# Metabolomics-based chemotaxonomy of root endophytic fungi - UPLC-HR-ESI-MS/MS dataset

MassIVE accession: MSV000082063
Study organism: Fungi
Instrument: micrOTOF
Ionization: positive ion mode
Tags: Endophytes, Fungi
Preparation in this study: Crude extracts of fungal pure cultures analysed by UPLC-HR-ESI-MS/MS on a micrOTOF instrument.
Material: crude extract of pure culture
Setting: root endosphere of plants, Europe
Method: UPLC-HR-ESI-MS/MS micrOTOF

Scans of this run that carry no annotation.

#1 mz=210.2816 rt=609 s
m/z | 189.094 | 166.159 | 128.056 | 128.049 | 125.112 | 103.077 | 103.071 | 101.120 | 101.114 | 101.107
Rel. Int. | 84 | 84 | 80 | 100 | 64 | 64 | 84 | 64 | 96 | 64

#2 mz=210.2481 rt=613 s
m/z | 195.106 | 155.885 | 154.067 | 152.110 | 132.997 | 125.112 | 108.082
Rel. Int. | 91 | 38 | 41 | 38 | 84 | 38 | 100

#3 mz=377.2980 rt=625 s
m/z | 135.130 | 135.122 | 135.115 | 135.107 | 135.100 | 107.094 | 107.087 | 107.081 | 107.074 | 107.068
Rel. Int. | 40 | 53 | 48 | 37 | 22 | 32 | 75 | 100 | 68 | 20

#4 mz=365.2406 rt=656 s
m/z | 255.138 | 249.168 | 223.139 | 210.137 | 209.126 | 173.132 | 171.107 | 157.093 | 147.115 | 105.066
Rel. Int. | 54 | 60 | 44 | 42 | 67 | 76 | 51 | 46 | 77 | 100

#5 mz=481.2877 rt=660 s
m/z | 411.768 | 411.691 | 411.665 | 377.312 | 356.223 | 355.229 | 355.217 | 355.205 | 277.203 | 263.071
Rel. Int. | 53 | 100 | 79 | 29 | 27 | 26 | 38 | 29 | 26 | 26

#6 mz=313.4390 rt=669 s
m/z | 109.101 | 102.138 | 102.132 | 102.125 | 102.119 | 97.068 | 95.094 | 95.088 | 95.082 | 95.076
Rel. Int. | 44 | 39 | 88 | 100 | 64 | 35 | 41 | 72 | 89 | 60

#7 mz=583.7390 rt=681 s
m/z | 411.768 | 411.691 | 411.665 | 392.752 | 252.729 | 252.719 | 184.054 | 105.073 | 105.066 | 104.124
Rel. Int. | 57 | 93 | 100 | 41 | 32 | 37 | 32 | 44 | 45 | 36

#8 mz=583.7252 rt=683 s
m/z | 411.768 | 411.691 | 411.665 | 339.183 | 339.171 | 339.160 | 102.132 | 102.125 | 102.119 | 100.094
Rel. Int. | 54 | 88 | 100 | 38 | 41 | 35 | 52 | 78 | 56 | 33

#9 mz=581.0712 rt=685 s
m/z | 411.768 | 411.691 | 411.665 | 337.186 | 337.174 | 337.162 | 337.151 | 337.139 | 268.070 | 155.085
Rel. Int. | 59 | 100 | 81 | 49 | 77 | 73 | 53 | 37 | 32 | 39

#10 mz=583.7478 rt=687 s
m/z | 551.533 | 551.518 | 411.768 | 411.691 | 411.665 | 367.203 | 251.177 | 251.167 | 251.157 | 102.106
Rel. Int. | 32 | 41 | 38 | 100 | 88 | 31 | 41 | 46 | 30 | 30

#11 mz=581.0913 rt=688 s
m/z | 578.417 | 578.401 | 507.280 | 494.332 | 425.189 | 411.768 | 411.691 | 411.665 | 337.139 | 111.121
Rel. Int. | 43 | 41 | 31 | 28 | 28 | 63 | 89 | 100 | 29 | 35

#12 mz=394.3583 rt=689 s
m/z | 249.148 | 241.163 | 210.137 | 209.126 | 183.107 | 157.093 | 123.117 | 95.088 | 95.082 | 95.076
Rel. Int. | 39 | 100 | 62 | 52 | 40 | 75 | 57 | 48 | 59 | 37
